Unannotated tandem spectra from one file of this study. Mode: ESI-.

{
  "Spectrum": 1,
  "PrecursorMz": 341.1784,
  "ions": [[341.1809, 100], [59.0120, 54], [281.2545, 18], [61.9855, 10], [183.0075, 10], [79.9550, 8], [126.8999, 8], [112.9802, 6], [278.1854, 6], [279.1855, 6], [68.9917, 4], [112.9847, 4], [112.9937, 4], [185.0039, 4], [199.0009, 4], [278.8691, 4], [279.2277, 4], [323.1731, 4]]
}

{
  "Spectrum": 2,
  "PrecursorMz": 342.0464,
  "ions": [[78.9558, 100], [282.2461, 88], [137.0572, 74], [59.0099, 70], [163.0385, 70], [192.0641, 70], [174.0514, 56], [72.0061, 42], [41.9974, 28], [96.9656, 28], [149.0562, 28], [207.0267, 28], [220.9042, 28], [42.9952, 14], [61.9855, 14], [93.0303, 14], [111.0026, 14], [111.0396, 14], [123.0371, 14], [124.0382, 14], [131.0441, 14], [160.0446, 14], [166.9709, 14], [168.0222, 14], [177.0348, 14], [180.0211, 14], [190.0434, 14], [193.0531, 14], [225.9540, 14], [281.2452, 14], [281.2594, 14], [281.9044, 14], [298.0535, 14]]
}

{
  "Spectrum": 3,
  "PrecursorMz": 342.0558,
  "ions": [[61.9855, 100], [59.0099, 35], [79.9524, 35], [96.9531, 35], [45.9904, 18], [60.0143, 18], [279.1548, 18], [280.1590, 18], [281.2426, 18], [282.2364, 18]]
}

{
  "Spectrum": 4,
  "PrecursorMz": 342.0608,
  "ions": [[192.0528, 100], [105.0179, 37], [59.0100, 15], [174.0388, 15], [236.0702, 15], [282.2491, 15], [61.9813, 8], [75.0061, 8], [150.9811, 8]]
}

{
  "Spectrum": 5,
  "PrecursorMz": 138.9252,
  "ions": [[76.9663, 100], [78.9558, 61], [78.9707, 12], [96.9587, 12]]
}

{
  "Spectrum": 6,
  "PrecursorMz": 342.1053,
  "ions": [[192.0540, 100], [105.0175, 49], [236.0844, 17], [282.2550, 11], [59.0109, 6], [147.0297, 6], [162.0366, 6], [281.2400, 6]]
}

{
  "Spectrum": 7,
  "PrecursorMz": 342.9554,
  "ions": [[96.9670, 100], [78.9570, 33], [174.9428, 20], [283.2605, 14], [168.9893, 5]]
}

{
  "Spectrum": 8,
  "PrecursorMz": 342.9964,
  "ions": [[283.2606, 100], [252.9623, 35], [59.0109, 19], [270.9740, 14], [89.0242, 10], [115.0175, 8], [180.0719, 8], [85.0260, 5], [130.0854, 5], [137.0671, 5], [155.0260, 5], [162.0583, 5], [198.9515, 5]]
}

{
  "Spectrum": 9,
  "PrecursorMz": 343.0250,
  "ions": [[283.2606, 100], [252.9623, 35], [59.0109, 19], [270.9740, 14], [89.0242, 10], [115.0175, 8], [180.0719, 8], [85.0260, 5], [130.0854, 5], [137.0671, 5], [155.0260, 5], [162.0583, 5], [198.9515, 5]]
}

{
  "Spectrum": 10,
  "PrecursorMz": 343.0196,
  "ions": [[283.2653, 100], [59.0099, 18], [133.0124, 5], [240.0419, 5]]
}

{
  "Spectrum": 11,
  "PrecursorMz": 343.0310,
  "ions": [[283.2675, 100], [78.9570, 36], [96.9684, 35], [162.0547, 31], [59.0099, 24], [150.0547, 19], [150.9773, 19], [134.0565, 12], [180.0643, 12], [240.0331, 12], [282.0080, 12], [84.0417, 6], [85.0260, 6], [132.0433, 6], [190.9786, 6], [196.0490, 6], [240.0483, 6], [251.9990, 6], [278.0356, 6], [283.3006, 6]]
}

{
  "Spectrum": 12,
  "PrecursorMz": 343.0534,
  "ions": [[283.2657, 100], [59.0110, 20], [165.0730, 14], [164.0704, 12], [155.0227, 12], [180.0759, 10], [61.9878, 10], [207.0855, 8], [113.0356, 6], [135.0249, 6], [137.0229, 5], [206.0812, 5], [224.0645, 5]]
}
